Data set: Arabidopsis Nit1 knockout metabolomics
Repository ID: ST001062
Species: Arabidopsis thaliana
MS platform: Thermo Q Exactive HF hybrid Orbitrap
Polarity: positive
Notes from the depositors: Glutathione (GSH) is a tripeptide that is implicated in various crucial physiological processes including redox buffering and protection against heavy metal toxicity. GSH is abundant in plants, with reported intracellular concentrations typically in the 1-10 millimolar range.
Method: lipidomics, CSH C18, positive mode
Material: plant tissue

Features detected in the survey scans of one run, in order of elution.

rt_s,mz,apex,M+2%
311,142.0041,3.5e5,-
311,714.5082,3.2e5,-
312,214.1000,9.2e5,-
312,171.1493,4.8e5,-
312,832.5843,4.2e5,-
312,814.5606,2.3e6,12
312,556.5306,2.0e6,-
312,764.5241,1.7e6,-
312,756.5544,1.3e6,-
312,601.5191,7.7e5,-
312,478.3900,4.9e5,-
312,981.5912,3.5e5,-
312,827.5651,3.2e6,-
312,643.5308,9.1e5,-
312,801.5495,8.9e5,-
312,580.4944,8.0e5,-
312,644.5622,6.9e5,-
312,185.6314,5.7e5,-
312,436.3426,5.4e5,-
312,941.5410,5.4e5,-
312,165.0913,4.0e5,-
312,766.6215,3.5e5,-
312,988.6902,3.5e5,-
312,769.4876,3.5e5,-
312,935.5519,3.4e5,-
312,185.6364,3.4e5,-
313,585.4308,8.9e5,-
313,991.6353,5.8e5,-
313,1006.6633,5.4e5,-
313,778.5968,5.1e5,-
313,247.1668,5.1e5,-
313,209.0811,4.6e5,-
313,308.2076,3.3e5,-
314,986.6789,7.6e5,-
314,214.0324,3.6e5,-
315,885.5543,4.0e6,-
315,226.8766,2.5e6,-
315,227.1272,1.8e6,-
315,749.5346,1.2e6,-
315,227.1344,1.1e6,-
315,480.5505,1.0e6,-
315,836.6373,6.2e5,-
315,550.4173,5.3e5,-
315,987.6826,4.6e5,-
315,191.0705,4.0e5,-
315,226.8838,1.5e6,-
315,994.6287,1.3e6,52
315,1009.6472,5.4e5,-
315,629.2259,5.0e5,-
315,1008.6461,4.6e5,-
316,949.6643,8.5e5,-
316,922.5051,4.4e5,-
317,214.1019,1.4e6,-
317,236.0741,9.4e5,-
317,771.5153,8.9e5,-
317,214.1475,3.5e5,-
317,214.0704,3.3e5,-
318,953.5295,1.9e6,38
318,953.6174,1.9e6,20
318,948.6616,1.6e6,-
318,690.5084,7.3e5,-
318,921.5027,6.1e5,-
318,792.5628,5.7e5,-
318,794.5701,5.1e5,-
318,784.5490,2.5e6,11
318,392.7783,1.7e6,-
318,704.5232,1.5e6,-
318,812.6170,1.1e6,24
318,814.5594,9.0e5,-
318,714.5074,6.9e5,-
318,765.6177,5.9e5,19
318,887.4958,5.8e5,-
318,791.5417,4.5e5,-
318,738.5068,3.9e5,-
318,569.4346,3.7e5,-
318,770.4910,3.4e5,-
318,575.5042,3.2e5,-
319,580.4941,4.1e6,9
319,887.5667,1.6e6,-
319,759.5740,1.1e6,-
319,585.4504,1.0e6,-
319,888.5033,1.0e6,-
319,997.5911,8.9e5,-
319,800.6554,6.1e5,-
319,747.6084,3.7e5,-
319,601.4252,3.2e5,-
319,185.6313,1.3e6,-
319,185.6366,7.9e5,-
319,601.5193,7.5e5,-
319,185.8821,5.4e5,-
319,185.8873,3.3e5,-
319,756.5541,1.8e6,-
319,888.6323,1.4e6,-
319,746.5778,7.5e5,-
319,390.7469,3.2e5,-
320,236.1678,1.8e6,-
320,611.4650,1.4e6,-
320,903.5653,1.1e6,-
320,214.0994,8.5e5,-
320,769.4889,7.5e5,-
320,583.4153,7.5e5,-
320,912.4942,7.2e5,-
320,911.4899,7.2e5,-
320,214.1056,5.2e5,-
320,820.5834,4.4e5,-
320,867.5426,3.8e5,-
320,993.6314,3.8e5,-
320,787.5065,3.6e5,-
320,214.0706,3.6e5,-
320,745.5928,3.4e5,-
320,786.6008,1.9e6,-
320,751.5336,9.1e5,-
320,325.2207,5.9e5,-
320,605.5497,4.5e5,-
320,605.5149,4.2e5,-
320,797.5189,4.0e5,-
321,406.7940,3.7e5,-
321,445.3680,1.5e6,-
321,786.5042,8.2e5,-
321,551.4256,7.3e5,-
321,440.4465,3.9e5,-
322,478.3897,6.7e5,-
322,933.5750,5.0e5,-
322,209.0809,4.9e5,-
322,413.2666,8.6e5,-
322,187.0577,5.0e5,-
323,301.1412,3.4e6,2
323,436.3424,7.9e5,-
323,484.4521,5.6e5,-
323,551.5043,3.5e5,-
323,567.4205,1.8e6,-
324,740.5482,4.2e5,-
324,615.4992,3.5e6,9
324,522.5979,2.2e6,-
324,810.6091,2.0e6,-
324,815.5654,1.8e6,-
324,653.4547,1.7e6,-
324,659.5365,1.2e6,-
324,158.1284,9.7e5,-
324,335.2583,8.1e5,-
324,597.4881,7.1e5,-
324,158.1326,5.8e5,-
324,538.5196,4.8e5,-
324,158.3792,4.1e5,-
324,626.5727,3.5e5,-
324,850.5538,3.2e5,-
325,788.6247,1.8e6,-
325,773.5316,1.5e6,-
325,932.5624,4.4e5,-
325,784.5468,9.4e5,-
326,194.1174,3.4e5,-
327,577.5198,3.8e6,-
327,190.3992,3.1e6,-
327,184.0736,1.8e6,-
327,595.5294,1.1e6,-
327,190.6498,7.5e5,-
327,772.0772,6.7e5,-
327,785.5525,6.3e5,-
327,755.5668,5.9e5,-
327,144.8812,5.6e5,-
327,610.5408,5.5e5,-
327,125.0000,5.4e5,-
327,764.5333,5.3e5,-
327,192.1397,4.3e5,-
327,337.2739,3.6e6,-
327,593.5145,3.4e6,-
327,800.6256,2.1e6,-
327,903.5654,1.0e6,-
327,193.1449,1.0e6,-
327,129.1023,6.5e5,-
327,234.1616,5.6e5,-
327,193.3959,5.3e5,-
327,193.1505,6.7e5,-
327,814.6415,5.3e5,-
328,508.5458,7.3e5,-
328,793.5232,6.6e5,-
328,131.1625,1.5e6,-
328,263.2373,3.9e5,-
329,756.5548,1.3e6,-
330,757.5582,4.3e5,-
330,876.5717,3.9e5,-
330,854.5916,3.2e5,-
331,786.6884,9.1e5,-
331,196.8976,6.3e5,-
331,919.5589,4.0e5,-
331,556.5307,2.1e6,-
331,929.5047,2.5e6,39
331,629.2258,5.9e5,-
331,877.5486,5.7e5,-
331,583.4155,5.1e5,-
331,191.0706,4.9e5,-
331,692.5230,4.4e5,-
331,994.6304,3.9e5,-
332,885.5542,1.8e6,-
332,594.5103,1.5e6,-
332,619.5298,9.9e5,-
332,226.8766,7.1e5,-
332,840.6566,6.5e5,-
332,601.5193,6.4e5,-
332,901.5485,6.3e5,-
332,826.6413,5.8e5,-
332,227.1272,5.1e5,-
332,906.5174,4.7e5,-
332,569.4353,4.7e5,-
332,764.5315,4.4e5,-
332,226.8837,4.0e5,-
332,935.5509,3.8e5,-
332,214.1019,1.1e6,-
332,214.0742,4.8e5,-
333,658.5408,5.8e5,-
333,552.4331,2.6e6,18
333,123.6391,5.0e5,-
333,769.4887,3.6e5,-
333,123.6419,3.4e5,-
334,214.1056,5.3e5,-
334,810.6263,5.1e5,-
334,772.7189,4.2e5,-
334,887.5651,5.1e5,-
334,606.5100,3.9e5,-
334,551.4257,3.2e5,-
334,866.5428,3.9e5,-
335,131.1626,1.4e6,-
335,214.0328,3.6e5,-
335,214.1090,3.2e5,-
336,797.5920,1.8e6,-
336,809.0850,1.8e6,-
336,214.0993,1.2e6,-
336,786.2039,3.6e5,-
336,196.6469,3.5e6,-
336,196.6527,2.1e6,-
336,196.8976,1.6e6,-
336,196.9035,1.0e6,-
336,184.0736,7.0e5,-
336,799.0954,4.5e5,-
336,814.2740,4.1e5,-
336,821.5907,3.6e5,-
337,962.6788,4.0e6,16
337,811.1018,3.4e5,-
337,902.6491,2.7e6,20
337,816.5761,1.9e6,19
337,824.5565,6.7e5,-
337,876.5720,6.5e5,-
337,341.3056,5.9e5,-
337,732.5554,5.7e5,-
337,203.1508,3.3e5,-
337,759.5738,3.2e5,-
337,740.5204,2.4e6,13
337,924.6314,4.8e5,-
337,638.6088,4.3e5,-
338,762.5035,7.0e5,-
338,214.1056,6.0e5,-
338,838.5593,3.3e5,-
339,834.6000,3.8e6,15
339,324.2174,3.1e6,-
339,392.2882,1.9e6,-
339,800.6566,1.5e6,-
339,413.2669,1.4e6,-
339,300.1449,1.2e6,-
339,619.5307,1.1e6,-
339,436.3427,8.8e5,-
339,819.5394,7.0e5,15
339,998.2903,6.4e5,80
339,889.5113,5.6e5,-
339,826.6403,5.4e5,-
339,610.1853,5.4e5,57
339,923.5181,4.7e5,-
339,308.2078,4.0e5,-
339,583.4515,3.9e5,-
339,611.5562,5.2e5,-
340,582.5104,4.8e5,-
340,414.3736,8.8e5,-
340,805.6117,5.0e5,-
340,656.5833,4.3e5,-
341,629.5666,3.4e5,-
341,883.5397,7.7e5,-
342,214.1020,1.3e6,-
343,824.6258,3.4e6,-
343,890.5206,2.6e6,-
343,978.6340,1.0e6,-
343,869.5590,9.9e5,-
343,206.0896,8.8e5,-
343,905.5800,8.2e5,18
343,766.6527,4.3e5,-
343,748.6149,4.0e5,-
343,222.8781,3.8e5,-
343,992.6473,3.6e5,-
343,924.6593,3.4e5,-
343,774.2556,3.6e5,-
344,131.1625,1.5e6,-
344,812.6927,1.1e6,18
345,790.6204,1.4e6,-
345,214.1454,3.4e5,-
345,767.6312,6.8e5,21
345,151.0756,5.6e5,-
345,547.3464,8.0e5,-
345,888.5712,4.6e5,-
345,811.6733,4.0e5,-
345,132.1385,3.5e5,-
345,367.2679,3.4e5,-
346,850.6395,1.9e6,15
346,828.6569,1.5e6,15
346,515.4138,1.2e6,-
346,788.5191,1.2e6,20
346,758.5707,8.2e5,-
346,209.0811,6.1e5,-
346,508.5825,5.9e5,-
346,955.6345,5.2e5,-
346,760.5855,4.4e5,-
346,980.6261,3.8e5,-
346,796.5843,3.6e5,-
346,532.4404,3.9e6,4
346,919.5593,1.5e6,20
346,791.5663,9.3e5,-
346,624.6410,8.9e5,-
346,769.4880,5.8e5,-
346,560.4720,4.9e5,-
346,582.5947,3.7e5,-
346,838.6332,3.6e5,-
346,194.1214,3.4e5,-
346,638.6568,3.4e5,-
346,797.5188,3.2e5,-
347,868.6084,1.1e6,-
347,800.6178,1.0e6,-
347,540.5357,8.9e5,-
347,559.5182,4.2e5,-
347,834.6005,4.2e5,14
347,941.5406,3.6e5,-
347,214.0710,3.5e5,-
347,156.1134,9.3e5,-
347,187.0578,5.8e5,-
347,214.1486,3.3e5,-
348,770.5709,3.1e6,13
348,993.6504,2.1e6,19
348,792.5568,8.1e5,-
348,864.5742,5.2e5,-
348,393.2914,3.7e5,-
349,842.5923,1.7e6,13
349,366.2644,1.4e6,-
349,551.4257,9.5e5,21
349,478.3900,8.6e5,-
349,988.6945,7.5e5,-
350,451.3578,1.9e6,9
350,659.5388,4.1e5,-
350,629.4553,3.0e6,11
350,750.6270,1.3e6,-
350,616.4901,8.8e5,-
350,593.5064,6.3e5,-
350,153.3673,6.1e5,-
350,191.0707,5.5e5,-
350,279.1528,5.1e5,-
350,678.6039,4.4e5,-
351,212.0747,3.6e5,-
352,784.6614,3.0e6,-
352,508.5823,2.9e6,-
352,662.5738,2.4e6,12
352,335.2584,2.3e6,-
352,313.2739,2.3e6,-
352,749.6244,2.1e6,-
352,573.4885,2.0e6,8
352,617.5148,1.7e6,-
352,152.1285,1.6e6,-
352,655.4710,1.2e6,-
352,152.1325,9.9e5,-
352,337.2741,8.4e5,-
352,790.6199,8.1e5,-
352,671.4401,8.0e5,32
352,152.3793,6.0e5,-
352,158.6324,5.8e5,-
352,937.6048,5.7e5,-
352,129.1024,5.2e5,-
352,599.5048,5.0e5,-
352,661.5522,4.6e5,-
352,152.3833,4.1e5,-
352,153.3713,3.8e5,-
352,600.5076,3.7e5,-
352,751.6299,3.4e5,-
352,158.6363,3.3e5,-
352,1165.0088,1.0e6,34
353,214.0329,4.1e5,-
353,607.3908,3.4e5,-
353,731.4924,5.1e5,-
353,1126.0454,4.2e5,-
354,574.5177,3.7e6,-
354,707.4923,2.6e6,-
354,778.5910,2.5e6,15
354,165.8606,1.0e6,-
354,165.8651,7.6e5,-
354,166.1114,5.4e5,-
354,170.1171,5.0e5,-
354,1191.0248,3.8e5,-
354,849.5076,3.7e5,-
354,166.1158,3.2e5,-
354,170.1217,3.2e5,-
354,736.5441,1.5e6,7
354,722.5298,7.2e5,-
354,723.5092,4.9e5,-
354,792.6064,4.7e5,-
354,702.4144,3.5e5,-
354,187.6366,3.3e5,-
355,170.0967,3.4e5,-
